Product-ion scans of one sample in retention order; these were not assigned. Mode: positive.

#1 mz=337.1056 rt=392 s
82.028 11
206.075 10
206.109 9
273.044 12
275.051 10
281.112 11
296.083 10
298.980 10
316.106 21
337.102 100

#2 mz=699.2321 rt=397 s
324.122 95
325.126 21
346.105 72
354.137 17
361.239 16
375.253 14
376.115 100
394.124 11
398.087 16
416.115 13

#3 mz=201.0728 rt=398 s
135.952 8
149.031 12
169.050 32
178.056 100
187.062 58
188.077 10
189.056 10
190.065 9
192.067 13
201.072 26

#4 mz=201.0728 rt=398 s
160.050 8
161.057 7
169.052 22
171.048 14
178.056 100
187.038 13
187.063 73
192.078 8
192.099 10
201.072 28

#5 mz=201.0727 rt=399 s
140.026 6
158.968 10
160.040 10
169.053 22
178.058 85
179.061 6
187.061 100
192.068 30
193.038 6
201.075 48

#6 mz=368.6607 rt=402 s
95.047 23
97.992 19
177.041 18
195.059 28
197.094 20
216.028 24
243.173 16
349.232 15
357.152 100
358.143 15

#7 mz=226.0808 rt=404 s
145.068 42
147.048 36
155.089 35
171.044 32
175.039 100
187.039 49
194.064 55
213.055 36
214.064 32
215.076 38

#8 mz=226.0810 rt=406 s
159.039 19
175.039 64
185.063 20
201.059 22
202.046 20
203.066 79
211.073 23
212.071 100
213.060 37
214.056 50

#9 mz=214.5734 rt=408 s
84.960 34
143.994 15
161.037 25
170.040 26
179.049 18
191.047 17
193.063 38
193.110 17
203.064 100
212.071 36

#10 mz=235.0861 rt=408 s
99.984 8
129.069 9
171.037 8
184.037 13
194.060 35
203.066 50
212.068 100
214.794 12
215.080 12
232.173 8

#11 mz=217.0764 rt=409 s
152.032 19
161.039 34
170.042 50
193.058 35
193.109 25
203.064 100
206.855 18
212.069 85
214.767 22
215.076 26

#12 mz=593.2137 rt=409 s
229.080 5
281.081 8
335.125 100
336.132 20
337.108 13
338.121 6
365.140 6
394.291 5
419.209 5
590.413 9

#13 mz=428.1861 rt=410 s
159.043 14
182.097 21
200.107 100
201.107 14
229.087 19
266.161 15
306.071 22
372.148 18
416.109 16
428.186 77

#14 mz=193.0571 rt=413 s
130.866 20
133.963 17
152.024 23
152.957 22
161.035 42
170.038 100
171.043 24
179.047 42
181.101 21
190.047 19

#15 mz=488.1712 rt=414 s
201.041 7
229.089 8
244.060 71
245.062 11
259.097 30
272.056 74
273.058 8
470.165 12
471.175 10
488.170 100

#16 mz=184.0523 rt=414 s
128.064 28
133.984 20
142.045 15
152.034 17
161.036 45
170.040 100
172.025 12
179.048 24
181.885 12
182.044 32

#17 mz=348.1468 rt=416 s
159.029 23
169.101 20
171.076 16
177.040 20
195.054 100
200.063 25
209.133 17
218.038 23
306.084 22
307.161 35

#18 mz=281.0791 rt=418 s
180.953 15
198.968 20
209.114 12
220.135 28
249.077 12
258.077 17
259.089 13
267.090 15
279.154 13
281.077 100

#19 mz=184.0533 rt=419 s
117.978 16
142.033 15
143.024 18
159.970 58
161.035 38
167.141 16
170.039 100
173.970 16
179.048 71
184.054 23

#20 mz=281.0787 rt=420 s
83.087 11
95.079 9
100.080 16
139.983 9
180.083 10
192.136 9
220.135 14
248.129 14
249.072 9
281.079 100

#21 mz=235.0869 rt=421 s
155.088 15
168.059 16
175.034 99
184.039 100
193.039 17
194.058 15
203.066 67
212.070 37
226.077 18
235.090 37

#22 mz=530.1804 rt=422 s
257.081 35
298.072 13
322.100 14
341.123 18
350.124 18
497.195 59
497.695 36
506.201 38
506.699 19
530.181 100

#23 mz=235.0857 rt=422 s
161.038 20
166.029 11
175.034 100
184.038 97
194.059 31
203.064 71
212.071 15
224.081 13
226.085 13
235.087 48

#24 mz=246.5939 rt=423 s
131.051 37
186.024 37
187.038 16
189.053 100
190.067 17
193.041 18
203.067 26
235.092 18
241.051 35
245.079 38

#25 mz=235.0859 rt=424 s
166.029 13
175.033 100
184.037 59
194.057 27
203.065 86
206.074 10
212.069 15
215.075 13
226.079 18
235.084 59

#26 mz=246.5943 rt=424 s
131.052 19
175.040 11
183.019 12
189.054 100
190.056 12
224.074 11
229.086 12
235.088 21
241.051 18
245.078 26

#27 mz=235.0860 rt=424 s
155.088 18
172.035 16
175.035 49
179.188 16
184.038 92
194.060 36
203.064 100
212.069 45
215.084 18
235.087 46

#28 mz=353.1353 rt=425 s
134.059 100
211.074 30
218.122 27
280.066 50
289.075 25
308.093 26
308.110 24
317.107 76
329.112 61
349.057 26

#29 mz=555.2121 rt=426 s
213.054 41
229.086 19
244.060 19
272.053 40
273.059 15
274.068 32
310.104 17
313.146 18
552.190 35
555.211 100

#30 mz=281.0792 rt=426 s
93.069 8
127.057 9
160.114 10
211.958 8
220.137 8
229.091 9
242.097 8
267.080 8
272.052 10
281.078 100

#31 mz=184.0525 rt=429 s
141.959 42
142.051 32
152.031 24
159.969 100
161.036 57
170.041 94
174.064 26
179.048 87
180.049 64
182.046 29

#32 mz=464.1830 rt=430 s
179.020 6
213.081 5
222.091 12
265.082 100
266.083 19
307.049 5
315.697 8
318.880 6
320.124 5
464.184 76

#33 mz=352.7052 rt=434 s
121.100 39
147.119 82
168.900 51
177.045 53
195.054 74
314.185 100
323.192 44
323.899 34
331.041 45
339.106 40

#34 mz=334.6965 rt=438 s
133.102 24
147.117 31
159.031 28
177.044 48
195.053 78
272.151 30
281.149 20
314.183 44
323.187 100
323.691 16

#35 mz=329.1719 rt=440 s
123.115 13
147.114 13
229.082 13
239.074 15
243.179 14
271.099 23
286.115 27
297.117 11
327.159 64
329.169 100

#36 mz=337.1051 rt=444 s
147.117 11
149.012 13
195.054 18
314.182 24
315.186 16
323.186 14
323.691 19
324.193 18
335.260 67
337.106 100

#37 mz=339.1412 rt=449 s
177.044 34
193.099 18
195.053 55
200.059 23
211.144 17
219.169 16
225.119 14
279.082 17
323.164 26
337.104 100

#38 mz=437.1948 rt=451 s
121.026 72
123.081 48
252.070 54
269.076 63
327.654 49
331.132 48
377.142 51
415.103 69
419.181 49
437.199 100

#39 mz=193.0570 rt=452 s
142.046 19
143.028 12
147.038 13
157.063 12
159.113 12
160.012 10
161.036 28
168.975 11
170.043 100
179.049 16

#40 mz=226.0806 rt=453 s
129.074 28
147.042 34
159.044 43
175.037 80
185.093 34
187.041 100
187.071 39
201.056 55
211.075 29
213.054 61

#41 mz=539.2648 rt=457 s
161.055 36
171.122 20
185.130 23
201.055 22
229.089 24
281.080 53
373.178 24
375.199 19
391.191 32
539.264 100

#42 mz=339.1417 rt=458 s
181.086 15
182.122 14
200.059 12
244.084 14
276.170 14
310.163 12
315.691 16
332.925 11
337.106 100
339.138 14

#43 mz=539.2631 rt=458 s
175.075 24
193.100 28
229.086 26
260.099 21
281.077 100
299.090 50
368.143 24
373.174 22
419.178 40
441.077 31

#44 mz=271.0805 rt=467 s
137.133 9
177.048 14
194.058 9
227.079 11
232.114 10
250.123 9
252.004 10
262.076 64
267.053 9
271.082 100

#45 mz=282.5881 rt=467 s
155.085 5
177.047 7
210.069 5
225.094 7
262.073 35
263.075 5
271.081 100
272.083 12
280.085 42
281.079 12

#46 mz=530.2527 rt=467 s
131.049 9
189.054 75
190.057 10
203.070 16
255.100 14
283.134 26
363.083 8
485.195 100
486.198 26
530.252 9

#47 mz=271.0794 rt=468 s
189.200 17
222.075 11
227.072 11
229.084 19
252.154 12
255.068 12
262.078 46
263.076 14
268.096 13
271.080 100

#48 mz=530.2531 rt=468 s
189.054 66
190.057 6
203.071 17
255.101 14
283.132 24
377.097 6
485.195 100
486.196 18
487.199 6
530.251 8

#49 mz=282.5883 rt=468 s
189.058 4
211.074 3
225.087 4
240.767 3
262.074 48
271.080 100
271.759 4
272.082 10
280.085 63
281.073 4

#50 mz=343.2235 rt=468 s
95.087 29
120.962 41
123.040 100
233.095 31
243.174 34
244.174 35
314.180 39
323.097 29
331.099 27
343.228 51

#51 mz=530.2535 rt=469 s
131.050 13
187.038 8
189.054 81
190.059 13
203.072 28
255.102 10
283.132 19
377.101 8
485.196 100
486.199 24

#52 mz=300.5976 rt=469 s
165.072 14
168.039 13
182.074 12
197.091 13
211.077 13
231.107 13
262.077 40
271.077 70
280.086 68
289.088 100

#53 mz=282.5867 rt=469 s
141.846 12
167.080 15
177.021 14
218.974 13
258.091 12
262.079 20
271.080 100
272.089 24
280.083 42
281.079 43

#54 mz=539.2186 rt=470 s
244.060 42
245.062 14
250.153 12
272.054 100
273.058 15
274.068 15
313.146 15
495.342 16
521.210 22
539.221 69

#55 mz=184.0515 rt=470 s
97.968 39
115.984 45
116.057 43
133.041 42
161.035 72
162.040 41
164.060 49
170.038 100
179.047 80
181.044 41

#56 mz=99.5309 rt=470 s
87.004 53
97.006 100

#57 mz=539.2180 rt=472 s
201.051 5
244.060 38
250.159 21
272.055 100
273.063 15
274.070 14
521.212 9
522.205 6
536.209 6
539.218 62

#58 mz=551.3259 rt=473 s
182.095 13
194.095 9
198.129 12
212.107 29
250.160 15
268.169 100
269.173 13
445.256 7
533.309 21
551.333 13

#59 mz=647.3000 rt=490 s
125.054 2
243.172 2
253.082 2
321.145 45
322.151 9
345.245 7
346.244 3
349.142 100
350.144 18
351.146 2

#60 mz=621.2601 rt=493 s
252.143 13
266.155 8
284.054 9
310.111 21
338.103 41
339.106 8
340.119 38
420.143 13
603.254 8
621.259 100

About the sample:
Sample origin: Citrus sinensis
Mass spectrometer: maXis 4G
Study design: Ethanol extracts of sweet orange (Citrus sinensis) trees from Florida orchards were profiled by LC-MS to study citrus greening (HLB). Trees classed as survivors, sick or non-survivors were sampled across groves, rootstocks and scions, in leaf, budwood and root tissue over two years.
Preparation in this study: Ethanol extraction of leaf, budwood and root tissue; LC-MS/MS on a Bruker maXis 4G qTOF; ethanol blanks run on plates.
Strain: Hamlin scion
Material: Roots
Setting: orchard grove
Disease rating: 5
Genotype: rootstock Swingle
Health: Sick
Extract: ethanol
Title: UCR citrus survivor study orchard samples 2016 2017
